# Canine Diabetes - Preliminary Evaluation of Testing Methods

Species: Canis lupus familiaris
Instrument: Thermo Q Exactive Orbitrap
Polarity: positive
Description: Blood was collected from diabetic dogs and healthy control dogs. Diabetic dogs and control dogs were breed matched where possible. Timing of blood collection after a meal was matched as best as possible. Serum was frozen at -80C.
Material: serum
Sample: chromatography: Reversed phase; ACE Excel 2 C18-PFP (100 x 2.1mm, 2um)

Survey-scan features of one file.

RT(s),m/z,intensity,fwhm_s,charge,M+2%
465,295.128,7.1e5,3,-,-
465,83.517,1.8e5,5,-,-
465,174.112,1.7e5,4,-,-
466,157.086,1.8e5,5,-,-
466,145.086,8.6e4,4,-,-
466,147.091,1.3e5,3,-,-
466,253.141,8.7e4,3,-,-
467,115.075,9.4e5,4,1,-
467,102.005,1.9e5,6,-,-
467,130.509,1.9e5,130,-,-
467,90.506,1.7e5,10,-,-
467,77.999,1.4e5,8,-,-
467,172.956,1.3e5,140,-,-
468,214.086,3.5e5,3,1,-
468,279.685,1.8e5,4,2,-
469,158.096,6.1e5,4,1,-
469,175.107,3.6e5,3,-,-
469,132.102,3.1e5,4,-,-
469,83.517,2.1e5,6,-,-
469,144.081,1.0e5,4,-,-
470,79.018,4.6e5,3,-,-
470,73.532,1.0e5,10,-,-
470,171.993,5.8e5,319,-,-
470,244.154,3.0e5,3,-,-
470,221.169,2.2e5,10,2,-
470,127.075,1.4e5,74,-,-
470,153.091,1.3e5,6,-,-
470,90.548,1.2e5,28,-,-
470,144.991,8.3e4,66,-,-
471,216.101,5.5e5,3,1,-
471,415.253,3.7e5,3,-,-
471,437.235,3.6e5,3,-,-
471,267.120,2.5e5,4,-,-
471,141.044,1.1e5,6,-,-
471,227.127,9.4e4,5,-,-
471,208.133,7.7e4,4,-,-
472,209.078,2.8e5,4,-,-
472,169.086,2.5e5,4,-,-
472,204.123,1.8e5,3,-,-
472,278.138,1.5e5,3,-,-
472,114.073,1.1e5,42,-,-
472,232.154,9.8e4,5,-,-
472,154.052,7.8e4,3,-,-
473,204.065,2.5e5,3,-,-
473,114.091,2.5e5,5,1,-
473,160.097,2.2e5,3,-,-
473,140.552,1.3e5,3,-,-
473,218.984,1.2e5,139,-,-
473,223.094,1.1e5,7,-,-
474,79.018,4.7e5,9,-,-
474,183.101,1.4e5,8,-,-
474,281.136,1.0e5,3,-,-
474,195.088,9.3e4,3,-,-
474,199.987,6.5e5,297,-,-
474,90.503,1.1e5,22,-,-
474,83.536,8.3e4,62,-,-
475,208.060,3.0e5,3,-,-
475,99.014,3.0e5,53,-,-
475,245.185,2.7e5,2,-,-
475,289.118,1.2e5,3,-,-
475,164.534,1.2e5,5,-,-
476,216.138,8.6e5,3,1,-
477,265.118,4.5e5,3,-,-
477,328.232,1.1e5,4,-,-
477,178.086,9.2e4,3,-,-
478,305.095,8.4e5,3,-,-
478,175.078,4.0e5,2,-,-
478,98.984,2.8e5,193,-,-
478,267.120,2.5e5,6,-,-
478,337.088,1.2e5,5,-,-
478,163.045,7.7e4,123,-,-
479,476.306,9.2e5,3,-,-
479,321.090,3.1e5,3,1,-
479,263.102,3.0e5,3,-,-
480,144.081,1.6e5,4,-,-
481,82.022,5.8e5,8,-,-
481,83.517,2.1e5,12,-,-
481,136.112,1.6e5,3,-,-
481,199.094,9.0e4,7,-,-
481,155.118,4.7e5,3,-,-
481,90.507,1.7e5,16,-,-
481,227.127,1.2e5,3,-,-
481,86.060,9.1e4,85,-,-
481,262.164,8.0e4,3,-,-
481,275.105,7.7e4,3,-,-
482,228.101,7.3e5,3,-,-
482,229.099,3.6e5,3,-,-
482,278.138,3.4e5,3,-,-
482,197.078,2.2e5,4,-,-
482,239.088,1.0e5,3,-,-
483,200.106,8.6e5,3,1,-
483,132.102,5.6e5,3,-,-
483,168.073,4.3e5,3,-,-
483,148.061,1.6e5,3,-,-
483,86.096,1.5e5,3,-,-
483,156.565,1.4e5,3,-,-
483,196.094,1.1e5,3,-,-
484,149.023,2.8e5,12,-,-
484,293.190,1.9e5,5,2,-
484,77.999,1.7e5,13,-,-
484,144.020,1.1e5,11,-,-
484,90.550,9.8e4,9,-,-
484,309.130,7.9e4,5,-,-
484,253.140,1.1e5,3,-,-
484,227.079,9.6e4,3,-,-
485,160.097,5.6e5,4,-,-
485,140.552,3.3e5,3,-,-
485,114.091,2.5e5,4,-,-
485,269.136,1.9e5,4,-,-
485,161.065,1.8e5,2,-,-
485,271.114,8.1e4,4,-,-
486,79.018,4.5e5,14,-,-
486,146.093,4.2e5,2,-,-
486,520.332,3.7e5,3,-,-
486,236.131,3.3e5,3,-,-
486,130.065,1.6e5,3,-,-
486,316.211,1.3e5,3,-,-
486,149.557,1.3e5,2,-,-
486,127.111,1.2e5,8,-,-
486,142.086,1.1e5,3,-,-
486,219.110,8.1e4,2,-,-
486,253.105,7.7e4,4,-,-
487,171.091,6.0e5,3,-,-
487,169.076,3.9e5,3,-,-
487,329.156,2.9e5,4,1,-
487,173.107,2.8e5,2,-,-
487,185.128,1.4e5,4,-,-
487,224.164,1.3e5,3,-,-
487,281.135,1.3e5,4,-,-
487,167.033,1.2e5,8,-,-
487,125.096,1.2e5,5,-,-
487,109.101,1.0e5,8,-,-
487,330.203,9.8e4,3,-,-
487,372.258,8.8e4,4,-,-
488,373.174,1.5e5,3,-,-
488,442.265,1.2e5,3,-,-
489,97.991,5.4e5,287,-,-
489,166.086,3.9e5,3,-,-
489,169.086,2.7e5,6,-,-
489,90.009,8.5e4,34,-,-
491,747.857,3.0e5,3,2,-
491,82.019,1.1e5,12,-,-
492,82.022,5.7e5,12,-,-
492,248.221,3.3e5,2,-,-
492,267.120,2.6e5,3,-,-
492,90.506,1.5e5,5,-,-
492,234.058,7.4e5,3,-,-
492,283.114,9.1e4,8,-,-
493,211.094,1.6e5,4,-,-
493,295.150,1.1e5,4,-,-
493,329.156,1.0e5,5,-,-
494,148.061,9.9e5,3,-,-
494,196.094,9.4e5,3,-,-
494,213.599,7.6e5,3,-,-
494,253.085,5.3e5,3,1,-
494,170.117,5.1e5,3,-,-
494,188.128,4.7e5,3,-,-
494,210.110,4.4e5,3,-,-
494,193.085,3.3e5,3,-,-
494,155.546,3.2e5,4,-,-
494,127.046,3.2e5,3,-,-
494,136.052,2.7e5,3,-,-
494,139.571,2.7e5,3,-,-
494,224.164,2.0e5,4,-,-
494,149.556,1.7e5,4,-,-
494,294.112,1.6e5,3,-,-
494,269.135,1.4e5,4,-,-
494,218.076,1.4e5,3,-,-
494,269.057,9.9e4,3,-,-
494,120.056,1.2e5,4,-,-
494,249.494,1.1e5,38,-,-
495,313.161,1.1e5,3,-,-
495,206.063,8.6e4,2,-,-
496,137.031,6.1e5,3,-,-
496,146.036,1.8e5,3,-,-
496,178.057,1.7e5,4,-,-
496,76.039,1.3e5,5,-,-
496,91.054,1.3e5,3,-,-
496,295.114,9.9e4,5,-,-
497,334.016,1.3e5,5,-,-
497,134.060,8.0e4,5,-,-
498,95.044,2.1e5,41,-,-
498,249.243,1.7e5,29,2,-
498,317.149,1.2e5,3,-,-
498,342.248,1.2e5,6,-,-
498,347.203,8.6e4,8,-,-
498,79.018,3.7e5,16,-,-
498,116.107,9.6e4,5,-,-
499,90.507,1.8e5,9,-,-
499,320.152,1.4e5,5,-,-
500,192.101,2.5e5,3,-,-
500,231.122,1.2e5,3,-,-
501,329.079,4.9e5,2,-,-
501,271.114,3.9e5,4,-,-
501,137.132,1.7e5,5,-,-
501,77.999,1.5e5,16,-,-
501,313.161,9.1e4,3,-,-
501,82.022,5.8e5,9,-,-
501,269.135,1.4e5,5,-,-
501,73.532,1.3e5,17,-,-
502,180.080,3.7e5,4,1,-
502,209.114,3.7e5,5,1,-
502,83.517,2.1e5,12,-,-
502,186.112,1.7e5,3,-,-
502,169.122,1.7e5,7,1,-
502,151.111,1.2e5,5,-,-
502,88.509,1.1e5,31,-,-
502,266.138,7.9e4,3,-,-
503,172.133,5.4e5,12,-,-
503,150.127,1.3e5,5,-,-
503,265.104,1.1e5,5,-,-
504,194.115,9.3e5,12,1,-
504,295.114,3.2e5,3,1,-
504,95.044,2.3e5,6,-,-
504,248.073,2.1e5,3,-,-
504,168.109,1.5e5,3,-,-
504,290.159,1.2e5,3,-,-
504,235.093,1.1e5,9,-,-
505,273.166,3.3e5,6,1,-
505,205.097,3.1e5,4,-,-
505,251.185,2.7e5,5,1,-
505,169.076,5.3e5,3,-,-
505,271.115,4.4e5,3,-,-
505,204.122,1.4e5,3,-,-
505,386.274,1.2e5,6,-,-
505,166.086,8.3e4,4,-,-
505,255.120,8.1e4,16,-,-
506,304.128,1.7e5,3,-,-
507,145.122,8.8e5,3,-,-
507,164.074,5.8e5,3,-,-
507,130.050,5.2e5,3,-,-
507,133.065,4.2e5,3,-,-
507,147.047,3.9e5,3,-,-
507,192.065,3.7e5,3,-,-
507,152.038,3.2e5,3,-,-
507,143.032,2.9e5,3,-,-
507,153.578,2.6e5,3,-,-
507,118.068,2.6e5,3,-,-
507,160.079,2.2e5,3,-,-
507,184.059,1.6e5,3,-,-
507,188.073,1.3e5,3,-,-
507,128.107,1.3e5,11,-,-
507,151.018,1.0e5,3,-,-
508,82.022,5.6e5,9,-,-
508,102.006,2.6e5,8,-,-
509,207.159,2.5e5,9,1,-
509,229.141,2.3e5,9,-,-
509,317.149,2.2e5,3,-,-
509,188.128,8.4e4,3,-,-
509,270.079,8.1e4,3,-,-
510,459.256,1.3e5,4,-,-
510,174.112,8.5e4,4,-,-
511,129.008,7.0e5,3,-,-
511,116.034,6.2e5,3,-,-
511,132.029,5.9e5,3,1,-
511,127.526,5.1e5,3,-,-
511,150.023,4.7e5,3,-,-
511,160.024,4.6e5,3,-,-
511,88.039,4.6e5,3,-,-
511,170.034,3.4e5,3,-,-
511,213.018,2.8e5,3,-,-
511,313.070,2.5e5,3,-,-
511,256.078,1.8e5,3,-,-
511,318.049,1.5e5,3,-,-
511,228.990,1.4e5,3,-,-
511,306.190,1.3e5,3,-,-
511,257.008,1.2e5,3,-,-
511,139.075,9.7e4,37,-,-
511,283.114,3.4e5,4,1,-
511,186.112,3.1e5,3,-,-
511,363.237,1.5e5,5,-,-
511,341.156,9.9e4,8,-,-
511,278.159,8.7e4,4,-,-
512,285.131,1.1e5,4,-,-
512,203.052,1.0e5,4,-,-
512,91.504,8.2e4,46,-,-
513,123.045,7.9e4,30,-,-
514,148.052,7.6e5,4,-,-
514,157.086,3.2e5,4,-,-
514,95.044,2.4e5,19,-,-
514,175.096,1.5e5,4,-,-
514,168.565,1.2e5,5,-,-
514,213.112,1.2e5,4,-,-
514,148.553,1.1e5,4,-,-
514,235.093,1.0e5,4,-,-
514,254.069,8.8e4,3,-,-
515,79.018,3.1e5,7,-,-
515,102.006,2.7e5,26,-,-
515,222.112,2.6e5,3,-,-
515,83.517,2.5e5,12,-,-
515,258.169,1.4e5,3,-,-
515,142.122,1.3e5,4,-,-
515,90.009,8.3e4,21,-,-
515,251.102,8.8e5,3,-,-
515,82.022,6.0e5,7,-,-
515,263.105,1.5e5,3,-,-
515,295.114,1.5e5,4,-,-
515,313.161,1.4e5,5,-,-
516,90.507,1.8e5,12,-,-
516,73.532,1.2e5,6,-,-
517,138.055,7.4e5,4,-,-
517,120.044,5.5e5,4,-,-
517,218.120,2.0e5,2,-,-
517,279.170,9.0e4,3,-,-
518,255.943,1.0e5,140,-,-
518,271.115,4.2e5,4,-,-
518,356.263,8.7e4,9,-,-
518,155.059,8.5e4,4,-,-
519,194.081,1.7e5,4,-,-
520,73.532,1.2e5,4,-,-
521,164.558,3.6e5,3,-,-
521,309.021,3.4e5,5,1,-
521,329.156,3.3e5,3,1,-
521,350.047,1.2e5,5,-,-
522,82.022,6.3e5,14,-,-
522,111.537,4.8e5,225,-,-
522,283.115,2.6e5,3,-,-
522,232.985,1.0e5,4,-,-
522,363.237,6.6e5,5,1,-
522,221.609,3.0e5,4,2,-
522,201.096,1.3e5,5,-,-
522,385.219,9.0e4,5,-,-
523,241.104,3.3e5,3,-,-
523,219.122,1.2e5,3,-,-
523,285.130,9.9e4,5,-,-
524,169.086,3.3e5,3,-,-
524,109.065,1.1e5,4,-,-
525,90.507,2.0e5,9,-,-
525,167.557,1.1e5,6,-,-
525,400.289,1.1e5,8,1,-
525,208.190,3.2e5,4,1,-
525,111.080,2.5e5,4,-,-
525,83.517,2.1e5,12,-,-
525,121.557,1.9e5,5,-,-
525,188.128,1.5e5,3,-,-
525,247.084,1.4e5,4,-,-
525,153.091,1.4e5,5,-,-
525,125.096,1.2e5,5,-,-
525,147.044,8.6e4,7,-,-
526,89.060,5.1e5,4,-,-
526,316.211,3.6e5,3,-,-
526,164.552,3.4e5,3,2,-
526,130.562,3.2e5,4,-,-
526,144.038,2.9e5,4,-,-
526,166.086,2.7e5,3,-,-
526,171.101,2.6e5,5,1,-
526,142.122,2.3e5,4,-,-
526,120.081,2.1e5,3,-,-
526,130.086,1.8e5,4,-,-
526,194.175,1.7e5,4,-,-
526,162.091,1.5e5,3,-,-
526,142.572,1.3e5,4,-,-
526,101.096,1.0e5,4,-,-
526,217.133,9.7e4,3,-,-
528,140.010,7.9e4,230,-,-
528,140.054,1.5e5,17,-,-
528,146.060,7.9e4,3,-,-
529,329.156,2.4e5,3,-,-
529,183.101,1.3e5,4,-,-
529,82.019,1.2e5,12,-,-
530,313.161,1.4e5,4,-,-
531,251.125,2.0e5,6,-,-
531,197.115,1.0e5,6,-,-
531,444.316,1.0e5,7,1,-
532,179.063,4.0e5,4,-,-
532,177.049,3.4e5,3,-,-
532,79.018,3.0e5,6,-,-
532,156.536,2.5e5,3,-,-
532,130.065,1.8e5,4,-,-
532,90.506,1.7e5,5,-,-
532,202.143,9.6e4,4,-,-
532,211.132,8.9e4,6,-,-
532,245.138,2.7e5,2,-,-
532,171.564,1.5e5,2,-,-
532,73.532,1.4e5,12,-,-
532,227.127,7.7e4,4,-,-
533,283.007,2.6e5,2,-,-
533,238.107,1.4e5,3,-,-
534,88.509,8.7e4,10,-,-
535,217.107,6.4e5,4,1,-
535,234.133,1.9e5,4,-,-
535,319.110,1.9e5,3,-,-
535,169.057,1.3e5,3,-,-
535,341.156,1.1e5,5,-,-
535,144.081,8.7e4,3,-,-
535,266.159,7.8e4,3,-,-
535,341.092,7.7e4,3,-,-
535,271.115,4.6e5,4,1,-
535,363.237,2.0e5,3,-,-
535,201.096,1.1e5,3,-,-
535,90.550,9.0e4,5,-,-
535,220.096,8.3e4,3,-,-
536,83.517,2.0e5,7,-,-
536,253.177,1.7e5,3,-,-
536,280.175,1.6e5,3,-,-
536,77.999,1.3e5,15,-,-
536,263.148,1.3e5,3,-,-
537,309.226,2.7e5,6,1,-
537,331.208,2.5e5,7,1,-
537,285.130,2.4e5,5,1,-
